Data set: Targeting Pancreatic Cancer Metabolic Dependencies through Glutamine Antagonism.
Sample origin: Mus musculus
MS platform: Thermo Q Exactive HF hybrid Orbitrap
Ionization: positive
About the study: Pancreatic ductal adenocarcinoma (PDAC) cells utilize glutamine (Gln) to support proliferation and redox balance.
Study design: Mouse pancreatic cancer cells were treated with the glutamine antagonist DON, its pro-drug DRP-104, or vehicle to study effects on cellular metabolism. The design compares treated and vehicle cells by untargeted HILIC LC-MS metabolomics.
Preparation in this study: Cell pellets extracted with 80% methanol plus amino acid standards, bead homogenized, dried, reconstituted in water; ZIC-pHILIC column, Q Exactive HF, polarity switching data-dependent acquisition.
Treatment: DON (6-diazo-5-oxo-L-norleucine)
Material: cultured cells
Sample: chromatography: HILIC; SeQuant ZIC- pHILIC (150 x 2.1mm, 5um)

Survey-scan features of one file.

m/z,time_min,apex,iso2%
75.0270,10.10,6.8e4,-
121.9083,10.10,6.8e4,-
77.9960,10.10,6.4e4,-
78.0070,10.10,4.6e4,-
348.0693,10.12,1.0e5,-
74.0244,10.12,9.8e4,-
172.0671,10.12,7.4e4,-
102.0553,10.12,7.0e4,-
121.9070,10.12,6.7e4,-
130.1866,10.12,6.5e4,-
121.8631,10.12,6.1e4,-
210.0175,10.12,6.0e4,-
121.8851,10.12,6.0e4,-
377.1397,10.12,4.3e4,-
212.0338,10.14,5.2e4,-
229.1902,10.14,4.0e4,-
246.1804,10.14,3.8e4,-
254.0689,10.14,3.2e4,-
128.9538,10.16,1.9e5,-
270.1190,10.16,6.8e4,-
224.1126,10.16,6.5e4,-
147.0763,10.16,5.1e4,-
252.0477,10.16,4.6e4,-
229.1915,10.16,3.5e4,-
234.0119,10.16,3.4e4,-
617.2175,10.18,7.5e4,-
151.0292,10.18,5.2e4,-
222.0972,10.18,4.5e4,-
100.1124,10.18,3.8e4,-
322.1061,10.18,3.6e4,-
105.9539,10.20,5.7e4,-
384.1488,10.20,4.2e4,-
109.0813,10.20,4.1e4,-
98.9846,10.22,1.1e5,-
101.0171,10.22,3.7e4,-
201.0158,10.24,2.4e5,-
233.9146,10.24,2.2e5,-
212.1517,10.24,1.7e5,-
222.9975,10.24,1.4e5,-
88.0762,10.24,1.1e5,-
121.8877,10.24,7.5e4,-
78.0191,10.24,6.1e4,-
422.1046,10.24,4.0e4,-
145.9854,10.27,1.3e5,-
121.8891,10.27,6.3e4,-
252.0485,10.27,6.2e4,-
121.9107,10.27,5.0e4,-
121.8663,10.27,4.9e4,-
234.1074,10.27,3.8e4,-
487.5589,10.27,3.8e4,-
77.9953,10.29,6.0e4,-
78.0181,10.29,5.9e4,-
199.1804,10.29,4.8e4,-
275.1342,10.31,6.7e4,-
416.1545,10.31,4.6e4,-
185.0532,10.31,4.3e4,-
186.0872,10.31,4.1e4,-
233.0628,10.33,1.9e5,-
227.0495,10.33,4.6e4,-
187.0712,10.33,4.5e4,-
309.0410,10.35,1.4e5,-
163.0712,10.35,8.2e4,-
349.1166,10.35,7.6e4,-
146.1652,10.35,4.1e4,-
252.0491,10.35,3.5e4,-
264.1066,10.35,3.4e4,-
212.1497,10.38,1.5e5,-
204.0979,10.38,7.0e4,-
78.0076,10.38,4.7e4,-
229.1176,10.38,3.6e4,-
168.0767,10.40,8.4e4,-
142.0862,10.40,4.0e4,-
221.0418,10.45,5.2e4,-
210.0975,10.45,3.2e4,-
185.1648,10.47,1.8e5,-
88.0762,10.47,9.7e4,-
230.1131,10.47,8.4e4,-
226.1797,10.47,7.8e4,-
362.1005,10.47,7.7e4,-
147.0651,10.47,6.8e4,-
121.9094,10.47,6.7e4,-
211.3651,10.47,6.1e4,-
212.8284,10.47,5.2e4,-
289.0480,10.47,3.4e4,-
129.0546,10.49,1.8e5,-
165.0757,10.49,1.2e5,-
111.0442,10.49,8.9e4,-
292.0345,10.49,8.5e4,-
69.0342,10.49,8.3e4,-
198.1236,10.49,4.3e4,-
194.0479,10.49,4.1e4,-
247.1394,10.49,3.7e4,-
198.0549,10.49,3.6e4,-
168.0688,10.51,2.1e5,-
287.0592,10.51,1.3e5,-
263.0730,10.51,1.1e5,-
83.0497,10.51,1.0e5,-
212.2074,10.51,6.3e4,-
487.5500,10.51,4.5e4,-
174.0872,10.51,3.3e4,-
212.0577,10.51,3.2e4,-
80.9484,10.54,1.5e5,-
304.0856,10.54,1.2e5,-
332.0939,10.54,8.7e4,-
210.0976,10.54,8.5e4,-
85.0290,10.54,4.9e4,-
228.1073,10.54,4.5e4,-
323.0897,10.54,4.0e4,-
247.1282,10.56,6.5e4,-
333.0851,10.56,6.0e4,-
380.1107,10.56,3.6e4,-
211.9825,10.59,5.9e4,-
260.1708,10.59,4.7e4,-
212.0378,10.61,1.7e5,-
114.0551,10.61,4.2e4,-
169.0492,10.61,3.5e4,-
201.0162,10.61,3.3e4,-
212.1509,10.63,2.5e5,-
215.0936,10.63,2.0e5,-
193.0818,10.63,1.0e5,-
212.2061,10.63,6.2e4,-
313.9821,10.63,3.5e4,-
391.9592,10.63,3.5e4,-
88.0761,10.66,1.0e5,-
211.4246,10.66,4.4e4,-
212.7684,10.66,4.0e4,-
332.1458,10.68,8.4e4,-
191.1024,10.68,5.1e4,-
106.0865,10.68,4.7e4,-
939.0700,10.68,3.3e4,-
130.0498,10.68,3.2e4,-
124.9997,10.70,2.5e5,-
212.1256,10.70,5.5e4,-
241.1543,10.70,4.4e4,-
336.0522,10.73,2.0e5,-
179.0404,10.73,1.5e5,-
448.0490,10.73,1.1e5,-
239.1385,10.73,8.5e4,-
503.0499,10.73,4.5e4,-
171.1379,10.73,4.2e4,-
446.0520,10.75,2.5e5,-
363.0844,10.75,1.9e5,-
121.8830,10.75,1.7e5,-
444.0550,10.75,1.7e5,-
77.9944,10.75,1.6e5,-
709.0696,10.75,1.5e5,-
78.0170,10.75,1.5e5,-
177.0432,10.75,1.5e5,-
302.0702,10.75,1.5e5,-
717.0584,10.75,1.4e5,-
487.5418,10.75,1.4e5,-
499.0548,10.75,1.2e5,-
97.0287,10.75,1.2e5,-
342.0432,10.75,1.2e5,-
393.0484,10.75,1.1e5,-
518.0363,10.75,1.0e5,-
497.0581,10.75,9.1e4,-
395.0463,10.75,8.2e4,-
121.9289,10.75,7.9e4,-
212.1530,10.75,7.7e4,-
450.0454,10.75,7.2e4,-
181.0373,10.75,6.7e4,-
283.0486,10.75,6.4e4,-
122.0813,10.75,6.1e4,-
287.0429,10.75,5.2e4,-
495.0611,10.75,4.2e4,-
182.1902,10.75,3.7e4,-
784.5807,10.75,3.3e4,-
77.9943,10.77,1.7e5,-
78.0054,10.77,1.5e5,-
284.0790,10.77,1.4e5,-
330.1384,10.77,1.2e5,-
78.0288,10.77,1.1e5,-
121.8407,10.77,1.1e5,-
88.0761,10.77,9.2e4,-
439.0634,10.80,1.9e5,-
121.9047,10.80,1.7e5,-
258.0625,10.83,2.3e5,-
258.1706,10.83,2.1e5,-
240.0989,10.83,1.9e5,-
305.0835,10.83,1.3e5,-
252.1438,10.83,1.1e5,-
121.8935,10.86,2.1e5,-
78.0125,10.86,1.7e5,-
121.8565,10.86,1.6e5,-
78.0230,10.86,1.6e5,-
344.0725,10.86,1.4e5,-
121.8798,10.86,1.3e5,-
71.0728,10.86,1.2e5,-
78.0002,10.86,1.1e5,-
216.6886,10.86,1.0e5,-
78.0028,10.86,8.7e4,-
77.9845,10.88,2.4e5,-
240.0994,10.88,2.4e5,-
78.0064,10.88,2.0e5,-
262.6043,10.88,2.0e5,-
121.8198,10.88,1.4e5,-
77.9914,10.88,1.2e5,-
98.9832,10.88,1.1e5,-
78.0531,10.88,1.1e5,-
